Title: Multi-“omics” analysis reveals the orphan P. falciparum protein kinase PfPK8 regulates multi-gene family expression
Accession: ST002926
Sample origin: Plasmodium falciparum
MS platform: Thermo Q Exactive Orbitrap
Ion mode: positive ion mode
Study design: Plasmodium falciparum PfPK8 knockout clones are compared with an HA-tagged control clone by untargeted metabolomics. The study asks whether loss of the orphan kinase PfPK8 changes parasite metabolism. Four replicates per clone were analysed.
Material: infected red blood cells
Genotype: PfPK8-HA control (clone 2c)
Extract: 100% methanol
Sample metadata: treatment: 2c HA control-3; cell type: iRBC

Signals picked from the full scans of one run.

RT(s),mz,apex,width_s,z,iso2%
224,1195.818,5.5e5,12,-,-
224,1054.798,4.5e5,10,1,-
224,87.951,4.2e5,5,-,-
224,864.267,2.9e5,6,-,-
224,92.801,2.6e5,6,-,-
224,90.058,1.6e5,13,-,-
225,1028.786,9.4e5,14,1,-
225,785.515,9.0e5,18,-,-
225,923.288,7.2e5,16,-,-
225,903.576,5.9e5,7,-,-
225,896.184,5.3e5,9,1,-
225,876.557,5.2e5,10,1,-
225,758.496,5.1e5,10,-,-
225,1058.830,4.7e5,11,1,-
225,92.912,2.0e5,6,-,-
226,1004.786,9.7e5,14,-,-
226,1026.770,7.4e5,11,1,-
226,863.563,5.9e5,7,1,-
226,1056.816,5.4e5,10,-,-
226,1000.753,4.8e5,13,-,-
226,92.691,4.5e5,7,-,-
226,791.249,3.8e5,9,-,-
226,690.595,3.5e5,9,-,-
226,101.025,1.5e5,5,-,-
227,1002.771,9.7e5,10,-,-
227,606.508,7.1e5,9,-,-
227,1052.784,5.3e5,7,-,-
227,850.543,4.8e5,7,-,-
227,92.802,2.4e5,8,-,-
227,100.915,2.0e5,8,-,-
228,849.274,1.2e6,10,-,-
228,850.268,1.2e6,13,-,-
228,902.574,1.2e6,10,-,-
228,642.594,1.2e6,13,-,-
228,746.146,1.1e6,13,1,51
228,851.260,1.1e6,11,1,-
228,894.185,1.0e6,13,1,-
228,1194.815,9.7e5,12,-,-
228,642.211,7.9e5,13,-,-
228,852.559,7.8e5,8,-,-
228,930.604,7.7e5,15,-,-
228,925.269,6.7e5,8,1,-
228,778.234,5.8e5,8,-,-
228,596.525,5.4e5,7,-,-
228,621.541,2.4e5,8,-,-
228,643.530,2.1e5,8,-,-
228,1074.303,2.0e5,7,-,-
229,820.167,1.1e6,11,1,80
229,606.552,1.1e6,21,-,-
229,630.508,1.0e6,12,-,-
229,554.196,9.0e5,8,-,-
229,905.592,8.5e5,12,-,-
229,582.508,8.5e5,6,-,-
229,682.539,8.2e5,9,-,-
229,968.201,6.6e5,5,1,83
229,538.519,5.8e5,16,-,-
229,566.212,5.4e5,4,-,-
229,865.577,5.0e5,15,-,-
229,620.526,4.3e5,9,-,-
229,1072.306,4.2e5,14,-,-
230,698.498,1.3e6,10,1,-
230,680.472,1.0e6,6,-,-
230,1204.312,6.6e5,7,-,-
230,683.543,6.3e5,5,-,-
230,595.135,6.2e5,6,-,-
230,790.247,5.0e5,9,-,-
230,623.547,5.0e5,7,-,-
230,646.539,4.9e5,7,-,-
230,587.543,4.3e5,13,-,-
230,640.231,3.6e5,8,-,-
230,782.496,3.3e5,9,-,-
230,223.053,2.6e5,6,-,-
230,600.552,2.2e5,6,-,-
231,702.230,1.4e6,14,1,37
231,848.275,1.4e6,15,-,-
231,716.229,8.7e5,10,1,-
231,672.129,8.1e5,8,1,65
231,348.289,7.4e5,8,-,-
231,925.278,6.1e5,16,-,-
231,872.769,6.1e5,13,-,-
231,1233.089,6.0e5,6,-,-
231,648.555,5.8e5,7,-,-
231,643.210,5.6e5,8,-,-
231,617.513,5.1e5,4,-,-
231,644.205,4.8e5,6,-,-
232,663.453,1.3e6,11,1,-
232,626.176,1.2e6,12,1,-
232,904.590,1.2e6,17,-,-
232,922.288,8.4e5,12,-,-
232,445.120,8.0e5,10,-,-
232,913.233,7.3e5,8,-,-
232,631.511,6.7e5,6,-,-
232,999.292,6.1e5,8,-,-
232,299.062,6.0e5,15,-,-
232,898.783,6.0e5,9,-,-
232,615.568,5.7e5,8,-,-
232,654.563,5.5e5,6,-,-
232,314.277,5.4e5,7,-,-
232,931.607,5.3e5,11,-,-
232,595.528,5.3e5,6,-,-
